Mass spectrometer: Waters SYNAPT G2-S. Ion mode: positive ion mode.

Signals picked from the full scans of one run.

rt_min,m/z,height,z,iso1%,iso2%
8.67,283.129,4.0e3,1,16,-
8.68,245.113,7.7e3,1,12,-
8.70,261.144,4.5e4,1,11,-
8.74,473.175,2.2e4,1,23,3
8.74,254.102,3.5e3,1,24,-
8.84,309.165,3.6e3,1,19,-
8.86,203.150,9.0e4,1,8,-
8.86,527.156,8.3e3,1,22,6
8.86,543.130,8.2e3,1,21,14
8.86,172.108,6.2e3,-,-,-
8.86,116.071,4.5e3,1,7,-
8.86,248.113,4.0e3,1,18,-
8.87,191.066,1.1e4,-,-,-
8.87,695.233,7.5e3,1,26,5
8.87,241.031,6.6e3,1,11,10
8.87,145.061,4.8e3,1,6,-
8.87,163.060,4.1e3,-,-,-
8.87,158.129,4.1e3,-,-,-
8.87,271.103,3.9e3,1,11,-
8.90,332.155,3.6e3,-,-,-
8.95,707.995,2.4e4,1,24,24
8.95,593.001,1.7e4,1,24,20
8.95,822.989,1.5e4,1,29,31
8.95,248.021,9.4e3,-,-,-
8.95,478.008,9.3e3,1,16,17
8.95,535.504,6.1e3,1,39,10
8.95,650.498,6.0e3,1,56,20
8.95,363.015,5.6e3,-,-,-
8.95,133.028,3.6e3,-,-,-
8.97,765.492,5.1e3,1,76,34
9.02,522.201,3.6e3,1,23,-
9.04,332.155,5.2e3,1,14,-
9.06,325.112,1.3e4,-,-,-
9.07,145.050,3.4e3,-,-,-
9.12,309.165,4.7e3,1,17,-
9.12,291.154,3.4e3,1,18,-
9.17,267.134,3.7e3,1,16,-
9.19,203.066,2.9e3,1,9,-
9.22,295.149,4.9e3,1,20,-
9.26,203.150,4.6e4,1,9,-
9.26,364.063,2.7e3,-,-,-
9.27,333.140,4.0e4,1,14,2
9.27,239.139,2.9e3,1,12,-
9.31,353.111,8.5e3,1,16,3
9.31,250.093,8.1e3,1,13,-
9.31,399.143,5.8e3,1,22,8
9.31,287.134,3.7e3,1,14,-
9.36,225.123,8.1e4,1,10,1
9.36,130.086,3.1e4,1,6,1
9.38,254.102,4.4e3,-,-,-
9.41,223.074,4.1e3,1,11,-
9.41,134.027,3.9e3,1,11,-
9.46,319.160,4.2e3,1,17,-
9.46,358.112,2.8e3,1,29,-
9.47,243.043,3.6e3,1,10,5
9.47,247.140,3.3e3,1,13,-
9.49,289.048,3.0e3,1,11,-
9.54,416.858,5.9e3,1,6,5
9.54,280.963,4.5e3,1,10,-
9.56,219.133,3.3e3,1,12,-
9.63,837.296,6.3e3,1,28,11
9.63,291.154,5.2e3,1,15,-
9.63,526.125,4.7e3,1,27,12
9.64,309.165,7.7e3,1,16,3
9.66,758.219,2.9e3,-,-,-
9.76,534.097,3.1e3,1,18,13
9.76,341.046,2.7e3,1,13,-
9.78,262.139,1.0e4,1,12,-
9.79,469.104,3.2e4,1,15,10
9.79,226.107,5.9e3,1,15,-
9.79,205.154,3.1e3,-,-,-
9.81,297.144,1.4e5,1,12,2
9.86,328.957,3.1e3,-,-,-
9.88,423.007,7.8e4,1,10,4
9.88,404.997,1.8e4,1,12,2
9.88,520.983,9.6e3,1,16,-
9.88,230.981,5.3e3,1,4,-
9.88,845.007,4.4e3,1,23,-
9.88,460.958,4.1e3,-,-,-
9.88,652.980,4.0e3,-,-,-
9.90,615.033,2.7e4,1,17,4
9.91,215.016,5.9e3,-,-,-
9.98,444.984,5.7e3,1,26,29
9.98,637.003,3.8e3,1,40,21
9.98,829.029,2.9e3,1,36,25
9.98,505.006,2.9e3,1,29,21
9.99,407.029,1.4e5,1,21,15
9.99,389.019,4.7e4,1,22,17
9.99,813.051,1.5e4,1,48,38
9.99,345.029,5.0e3,1,22,17
9.99,239.040,4.5e3,1,28,23
9.99,525.011,3.6e3,2,91,-
9.99,429.499,3.6e3,-,-,-
9.99,644.994,3.2e3,1,30,-
9.99,150.040,3.2e3,-,-,-
10.01,621.025,3.5e4,1,42,38
10.01,275.025,3.3e4,1,20,16
10.01,429.000,2.2e4,1,47,33
10.01,301.040,1.2e4,1,23,17
10.01,371.008,1.1e4,1,26,21
10.01,526.975,1.0e4,1,39,37
10.01,312.980,6.9e3,1,22,17
10.01,835.022,6.8e3,1,68,69
10.01,171.014,6.1e3,1,21,17
10.01,124.024,6.0e3,-,-,-
10.01,213.024,5.0e3,1,22,-
10.01,642.995,4.9e3,-,-,-
10.01,719.001,4.5e3,1,47,42
10.01,256.030,4.2e3,1,24,17
10.01,526.012,3.7e3,2,53,-
10.01,194.030,3.7e3,-,-,-
10.01,169.034,3.6e3,-,-,-
10.01,643.996,3.5e3,-,-,-
10.01,185.029,3.2e3,1,21,14
10.01,166.035,3.2e3,-,-,-
10.01,740.971,3.1e3,1,71,53
10.11,242.161,4.5e3,1,14,-
10.15,184.073,1.2e4,1,6,-
10.17,291.129,9.8e3,-,-,-
10.20,311.101,4.4e3,1,14,-
10.22,290.145,6.3e3,-,-,-
10.28,175.119,1.5e4,1,9,-
10.33,309.165,2.6e5,1,11,2
10.33,273.144,6.0e4,-,-,-
10.33,291.154,5.2e4,1,13,-
10.33,114.066,9.1e3,1,5,-
10.33,331.146,4.8e3,-,-,-
10.33,523.160,4.0e3,1,32,-
10.33,347.121,3.4e3,-,-,-
10.35,260.171,8.0e3,1,13,-
10.35,147.113,5.5e3,1,14,-
10.37,225.123,5.8e4,1,11,2
10.38,128.070,1.1e4,1,7,-
10.38,262.139,3.4e3,1,14,-
10.40,274.147,7.3e3,-,-,-
10.40,255.133,6.3e3,1,16,-
10.47,189.159,1.2e5,1,9,1
10.47,130.086,4.2e4,1,6,1
10.49,252.134,2.9e3,1,14,-
10.53,319.160,5.8e3,1,15,4
10.58,684.253,6.3e4,1,22,5
10.58,505.174,4.2e4,1,17,5
10.58,325.112,4.0e4,1,11,3
10.58,487.163,2.1e4,1,16,5
10.58,689.208,2.1e4,1,29,8
10.58,705.181,1.9e4,1,24,15
10.58,163.060,1.1e4,1,7,-
10.58,343.122,5.7e3,1,12,4
10.60,813.332,4.5e3,1,37,9
10.60,171.149,2.8e3,1,11,-
10.62,188.175,8.1e3,1,10,-
10.74,373.243,3.4e3,1,19,-
10.90,152.127,7.5e3,1,3,-
10.95,151.625,4.6e4,1,3,-
10.95,246.181,5.7e3,1,16,-
10.97,243.170,1.2e4,-,-,-
10.97,302.243,6.0e3,-,-,-
11.02,175.144,1.5e4,1,10,-
11.09,357.248,1.2e4,1,18,-
11.44,332.330,4.6e4,-,-,-
11.47,360.361,2.1e4,1,27,-
11.47,254.102,3.2e3,-,-,-
11.51,333.334,1.0e4,-,-,-
11.67,226.107,4.8e3,-,-,-
11.71,304.299,1.2e4,-,-,-
11.74,206.152,3.9e3,2,26,-
11.78,846.306,6.7e3,1,35,13
11.83,627.198,5.6e3,1,20,-
11.93,297.144,1.3e5,1,13,-
12.51,115.712,2.8e3,-,-,-
13.82,305.303,3.0e3,-,-,-
13.84,297.144,8.7e4,1,13,2
13.84,226.107,3.9e3,-,-,-
13.94,758.219,1.3e4,1,66,55
13.94,188.176,7.8e3,1,11,-
13.94,100.076,3.1e3,1,9,-
13.96,171.149,6.6e3,1,14,-
14.01,832.238,1.9e4,1,78,63
14.11,514.533,8.8e3,1,44,-
14.66,551.630,3.4e3,1,30,-
14.71,550.627,8.6e3,-,-,-
15.77,685.201,8.1e3,-,-,-
16.46,612.181,4.0e3,-,-,-
16.49,686.199,6.4e3,-,-,-
16.56,687.199,2.7e3,-,-,-
16.58,610.182,8.8e3,1,61,-
17.90,176.875,3.3e3,-,-,-
18.41,705.130,3.1e3,-,-,-
18.44,779.149,2.9e3,-,-,-
19.48,124.024,3.5e3,-,-,-
19.57,240.987,4.1e3,-,-,-
19.82,256.964,9.7e3,-,-,-
20.22,140.002,2.8e3,-,-,-
